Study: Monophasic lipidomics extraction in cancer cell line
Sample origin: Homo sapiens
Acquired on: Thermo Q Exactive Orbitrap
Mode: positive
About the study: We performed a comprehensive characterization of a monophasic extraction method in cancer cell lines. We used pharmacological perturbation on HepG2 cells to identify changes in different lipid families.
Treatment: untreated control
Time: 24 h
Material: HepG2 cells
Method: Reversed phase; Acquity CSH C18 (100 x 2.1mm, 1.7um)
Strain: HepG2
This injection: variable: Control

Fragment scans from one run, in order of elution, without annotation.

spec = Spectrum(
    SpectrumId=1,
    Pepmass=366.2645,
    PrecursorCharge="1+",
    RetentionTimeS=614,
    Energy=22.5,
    masses=[88.112,91.232,91.238],
    heights=[1000,15,10]
)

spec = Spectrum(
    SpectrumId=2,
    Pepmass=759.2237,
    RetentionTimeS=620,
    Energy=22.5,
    masses=[73.047,88.112,114.066,142.019,149.045,167.056,167.931,184.074,194.778,221.085,239.095,281.052,282.051,299.061,300.063,355.070,356.072,359.028,360.027,367.716,408.435,415.036,416.036,429.084,430.090,504.104],
    heights=[68,117,69,50,67,74,50,1000,54,58,70,64,60,660,239,77,83,199,80,45,49,88,64,70,98,103]
)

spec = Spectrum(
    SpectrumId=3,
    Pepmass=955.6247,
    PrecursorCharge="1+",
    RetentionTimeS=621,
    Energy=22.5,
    masses=[86.014,86.097,117.027,124.856,216.193,261.964,264.269,536.348,588.007,652.600,711.157,714.784,776.592,835.665],
    heights=[51,202,52,52,49,50,230,61,53,537,51,54,1000,913]
)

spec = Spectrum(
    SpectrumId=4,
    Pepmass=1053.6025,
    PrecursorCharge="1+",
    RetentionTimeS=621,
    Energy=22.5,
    masses=[76.975,184.073,256.181,266.703,409.400,543.531,652.593,776.595,835.667],
    heights=[38,53,37,39,38,35,131,458,1000]
)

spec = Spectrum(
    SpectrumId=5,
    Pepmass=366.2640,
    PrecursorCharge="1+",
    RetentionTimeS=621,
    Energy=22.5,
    masses=[88.112,91.232,91.238],
    heights=[1000,48,11]
)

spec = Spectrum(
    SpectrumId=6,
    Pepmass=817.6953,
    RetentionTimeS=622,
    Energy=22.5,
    masses=[86.096,184.073,185.077,186.078,187.081],
    heights=[16,1000,169,65,14]
)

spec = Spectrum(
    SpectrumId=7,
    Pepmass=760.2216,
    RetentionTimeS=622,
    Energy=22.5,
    masses=[61.959,149.045,184.073,185.076,225.043,239.096,240.095,299.060,300.064,301.058,355.070,359.028,361.027,416.034,431.088,675.668,754.975],
    heights=[11,20,1000,17,12,28,15,85,51,21,16,53,22,16,19,13,12]
)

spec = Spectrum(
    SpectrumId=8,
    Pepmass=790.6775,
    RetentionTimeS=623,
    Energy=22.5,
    masses=[86.096,184.073,185.077,186.078],
    heights=[13,1000,55,37]
)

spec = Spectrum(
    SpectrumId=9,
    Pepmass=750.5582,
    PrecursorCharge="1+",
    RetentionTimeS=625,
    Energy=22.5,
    masses=[55.546,56.345,57.358,86.011,88.112,91.232,124.941,151.261,153.263,180.768,181.675,199.431],
    heights=[19,15,16,23,1000,43,21,22,26,23,23,26]
)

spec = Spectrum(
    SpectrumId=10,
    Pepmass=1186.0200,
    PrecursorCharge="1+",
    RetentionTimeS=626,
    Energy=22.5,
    masses=[88.098,536.395,591.495,592.501,592.583,617.511,618.514,807.452,830.579],
    heights=[19,27,451,231,33,1000,888,24,24]
)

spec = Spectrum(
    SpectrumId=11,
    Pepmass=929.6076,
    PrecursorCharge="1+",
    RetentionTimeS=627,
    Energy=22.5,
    masses=[81.917,86.097,89.962,135.131,184.074,315.215,505.366,587.722,626.583,643.282,733.454,750.577,758.209,809.650],
    heights=[42,57,41,42,83,58,49,64,358,52,59,673,51,1000]
)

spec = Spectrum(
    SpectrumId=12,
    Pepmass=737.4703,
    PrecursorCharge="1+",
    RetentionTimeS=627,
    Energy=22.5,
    masses=[124.937,130.920,142.948,171.126,529.276,568.252,586.884,617.508,633.651,661.954],
    heights=[22,14,1000,14,16,16,14,80,16,15]
)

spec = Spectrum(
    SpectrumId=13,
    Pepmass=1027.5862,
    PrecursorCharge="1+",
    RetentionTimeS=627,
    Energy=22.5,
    masses=[559.560,626.579,684.911,750.574,809.650,906.005,920.711],
    heights=[63,72,66,500,1000,60,59]
)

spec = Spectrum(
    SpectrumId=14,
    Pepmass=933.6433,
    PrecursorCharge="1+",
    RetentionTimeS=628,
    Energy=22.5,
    masses=[67.947,184.074,305.709,314.147,652.596,748.914,776.585,835.668],
    heights=[93,117,96,84,362,95,1000,734]
)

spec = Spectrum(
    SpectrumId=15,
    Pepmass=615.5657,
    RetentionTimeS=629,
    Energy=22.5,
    masses=[57.070,82.097,130.941,225.041,266.256,306.232,313.274,314.277,315.280,316.282,339.288,340.292,341.296,342.300,372.735,534.300,572.980,578.520,579.524,580.528],
    heights=[29,21,24,24,32,27,204,408,509,196,144,296,337,169,30,33,31,40,109,1000]
)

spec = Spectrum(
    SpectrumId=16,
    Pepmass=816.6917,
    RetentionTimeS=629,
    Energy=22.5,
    masses=[86.097,184.073,185.077,186.077],
    heights=[16,1000,20,12]
)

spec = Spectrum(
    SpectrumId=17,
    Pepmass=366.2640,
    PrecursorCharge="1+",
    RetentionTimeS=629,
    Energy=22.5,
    masses=[88.112,91.235],
    heights=[1000,41]
)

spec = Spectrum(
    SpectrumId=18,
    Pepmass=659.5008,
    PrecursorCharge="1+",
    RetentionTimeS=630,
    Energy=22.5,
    masses=[53.994,86.948,87.997,132.850,319.072,435.148,499.038,659.509],
    heights=[652,713,747,691,925,860,720,1000]
)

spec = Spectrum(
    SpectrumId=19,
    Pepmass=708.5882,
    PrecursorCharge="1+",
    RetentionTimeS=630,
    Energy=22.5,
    masses=[88.112,114.066,174.210,496.333],
    heights=[636,1000,24,26]
)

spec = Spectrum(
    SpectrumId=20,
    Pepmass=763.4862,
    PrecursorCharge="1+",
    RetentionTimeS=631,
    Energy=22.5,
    masses=[88.112,124.937,142.948,184.073,185.077,202.130,244.899,381.290,382.272,643.530,653.934],
    heights=[30,23,1000,164,17,16,16,17,17,154,16]
)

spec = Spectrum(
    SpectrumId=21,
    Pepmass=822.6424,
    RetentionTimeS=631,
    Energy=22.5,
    masses=[116.006,184.075,215.231,466.409,822.644],
    heights=[14,23,14,14,1000]
)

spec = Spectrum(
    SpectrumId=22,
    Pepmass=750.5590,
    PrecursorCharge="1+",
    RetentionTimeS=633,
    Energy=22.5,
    masses=[53.037,88.112,102.127,499.982],
    heights=[19,1000,28,25]
)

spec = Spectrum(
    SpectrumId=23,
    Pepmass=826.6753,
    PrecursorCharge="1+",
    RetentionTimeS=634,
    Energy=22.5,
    masses=[88.112,131.976,184.073,187.799,252.267,264.268,267.064,297.070,352.182,604.458,628.601,646.616,685.599],
    heights=[84,34,1000,33,59,394,38,33,38,46,219,64,45]
)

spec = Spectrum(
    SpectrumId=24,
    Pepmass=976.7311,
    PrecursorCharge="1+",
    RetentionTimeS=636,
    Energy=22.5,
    masses=[72.024,169.835,228.003,247.245,250.254,252.269,264.268,264.294,277.288,282.280,318.074,370.369,407.995,483.324,553.733,604.603,616.602,634.613,820.641,958.705],
    heights=[40,43,42,45,79,83,975,44,44,161,48,59,46,45,45,245,1000,787,60,194]
)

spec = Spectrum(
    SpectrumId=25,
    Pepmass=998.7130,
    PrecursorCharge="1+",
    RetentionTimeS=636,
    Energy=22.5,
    masses=[79.103,88.005,110.970,135.087,193.163,298.728,399.440,630.954,760.173,998.711],
    heights=[13,15,41,14,17,15,17,17,15,1000]
)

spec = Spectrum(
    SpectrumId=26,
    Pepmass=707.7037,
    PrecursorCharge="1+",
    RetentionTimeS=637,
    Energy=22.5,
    masses=[88.112],
    heights=[1000]
)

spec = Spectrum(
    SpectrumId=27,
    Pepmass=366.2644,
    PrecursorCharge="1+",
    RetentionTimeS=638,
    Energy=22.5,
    masses=[88.112,91.236],
    heights=[1000,15]
)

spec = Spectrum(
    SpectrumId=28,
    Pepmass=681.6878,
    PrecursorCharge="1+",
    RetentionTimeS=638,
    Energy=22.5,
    masses=[88.112],
    heights=[1000]
)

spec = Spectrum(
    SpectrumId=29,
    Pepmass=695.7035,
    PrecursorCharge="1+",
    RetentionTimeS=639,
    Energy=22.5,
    masses=[60.081,74.097,88.112,102.128],
    heights=[26,11,23,1000]
)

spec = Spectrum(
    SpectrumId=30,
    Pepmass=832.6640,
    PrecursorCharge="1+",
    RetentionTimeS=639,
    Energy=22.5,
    masses=[75.886,88.112,88.955,91.862,132.929,134.125,184.074,210.784,210.930,313.126,363.107,820.654,832.663],
    heights=[9,19,11,10,10,9,21,11,10,10,10,12,1000]
)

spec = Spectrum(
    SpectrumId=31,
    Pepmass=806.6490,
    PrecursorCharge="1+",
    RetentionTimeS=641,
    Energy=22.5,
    masses=[88.112,184.075,251.277,679.652,791.581,806.648],
    heights=[22,12,9,10,11,1000]
)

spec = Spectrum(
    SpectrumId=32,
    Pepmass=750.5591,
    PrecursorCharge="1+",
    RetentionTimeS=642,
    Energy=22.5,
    masses=[88.112,102.128,230.158,452.138],
    heights=[1000,61,25,28]
)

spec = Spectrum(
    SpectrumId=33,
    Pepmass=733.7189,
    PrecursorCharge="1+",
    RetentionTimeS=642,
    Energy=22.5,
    masses=[88.112,114.066,184.073,262.252],
    heights=[1000,12,88,16]
)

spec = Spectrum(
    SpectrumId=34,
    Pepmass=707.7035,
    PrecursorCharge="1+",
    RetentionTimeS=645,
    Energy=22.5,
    masses=[88.112,184.074,262.254],
    heights=[1000,10,29]
)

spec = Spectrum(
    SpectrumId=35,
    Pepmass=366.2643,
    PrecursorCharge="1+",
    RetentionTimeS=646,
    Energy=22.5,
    masses=[88.112,91.234],
    heights=[1000,46]
)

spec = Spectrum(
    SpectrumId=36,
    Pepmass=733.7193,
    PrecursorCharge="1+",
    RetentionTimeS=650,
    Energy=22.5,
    masses=[56.986,88.112,184.073,398.754,500.234],
    heights=[19,1000,294,26,27]
)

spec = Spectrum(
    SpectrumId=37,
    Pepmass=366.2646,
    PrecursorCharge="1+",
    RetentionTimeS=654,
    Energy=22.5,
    masses=[88.112],
    heights=[1000]
)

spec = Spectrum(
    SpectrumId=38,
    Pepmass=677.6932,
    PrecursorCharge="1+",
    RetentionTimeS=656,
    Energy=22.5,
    masses=[65.983,107.961,166.123,184.134,407.400,436.412,440.837,481.881,589.526,677.691],
    heights=[24,32,58,70,48,32,35,37,30,1000]
)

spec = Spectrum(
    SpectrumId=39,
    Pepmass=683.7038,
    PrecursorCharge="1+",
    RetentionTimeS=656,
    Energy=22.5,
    masses=[88.112,220.859,261.762,661.328],
    heights=[1000,15,17,20]
)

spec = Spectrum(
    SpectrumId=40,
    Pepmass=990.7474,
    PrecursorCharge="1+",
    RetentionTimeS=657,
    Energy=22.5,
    masses=[252.269,264.269,282.279,384.382,409.031,434.792,467.300,588.777,618.619,630.524,630.618,632.634,648.630,972.723],
    heights=[190,979,151,48,40,36,36,45,320,57,1000,83,763,136]
)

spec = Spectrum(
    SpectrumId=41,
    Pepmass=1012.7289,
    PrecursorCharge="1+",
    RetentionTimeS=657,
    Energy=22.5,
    masses=[74.039,90.998,347.422,1012.727],
    heights=[12,10,13,1000]
)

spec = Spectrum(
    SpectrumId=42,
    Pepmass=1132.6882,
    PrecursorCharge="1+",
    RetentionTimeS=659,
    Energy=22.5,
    masses=[264.128,376.203,409.266,463.520,566.954,589.221,1012.728],
    heights=[21,25,30,24,24,29,1000]
)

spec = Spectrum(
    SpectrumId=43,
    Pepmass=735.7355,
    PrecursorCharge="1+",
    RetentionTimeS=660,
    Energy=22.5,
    masses=[88.112,102.128,184.073,583.957],
    heights=[138,1000,24,12]
)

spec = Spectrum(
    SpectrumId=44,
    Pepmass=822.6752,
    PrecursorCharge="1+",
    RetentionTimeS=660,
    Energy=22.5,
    masses=[110.092,184.073,338.770,558.572,770.801,822.665],
    heights=[14,1000,14,15,17,90]
)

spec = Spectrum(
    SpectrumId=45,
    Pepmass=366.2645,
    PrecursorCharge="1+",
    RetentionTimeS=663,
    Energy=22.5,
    masses=[88.112,91.232,91.237],
    heights=[1000,10,10]
)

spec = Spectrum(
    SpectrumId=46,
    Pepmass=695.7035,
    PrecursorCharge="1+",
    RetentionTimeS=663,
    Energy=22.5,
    masses=[88.112,102.128,103.112],
    heights=[1000,17,12]
)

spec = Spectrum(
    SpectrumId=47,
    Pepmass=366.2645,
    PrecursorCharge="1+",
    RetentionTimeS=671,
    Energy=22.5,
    masses=[88.112,91.231,91.238],
    heights=[1000,28,22]
)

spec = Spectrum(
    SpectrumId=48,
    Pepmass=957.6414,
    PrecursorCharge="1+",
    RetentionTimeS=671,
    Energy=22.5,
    masses=[86.096,123.033,264.268,282.275,408.244,654.616,767.244,778.611,837.684],
    heights=[84,46,115,57,55,454,58,843,1000]
)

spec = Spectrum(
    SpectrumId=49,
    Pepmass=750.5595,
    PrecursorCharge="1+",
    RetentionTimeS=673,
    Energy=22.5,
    masses=[88.112,95.122,100.967,102.128,102.942,535.130],
    heights=[1000,27,28,50,26,30]
)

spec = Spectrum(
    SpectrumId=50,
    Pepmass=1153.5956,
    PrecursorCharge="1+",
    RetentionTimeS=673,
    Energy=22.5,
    masses=[93.077,184.978,408.326,592.826,778.606,837.682,957.630,962.970],
    heights=[46,46,58,56,255,1000,196,56]
)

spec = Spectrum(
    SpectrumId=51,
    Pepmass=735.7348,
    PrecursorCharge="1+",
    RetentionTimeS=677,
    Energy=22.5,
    masses=[88.112,91.235,184.073],
    heights=[1000,146,32]
)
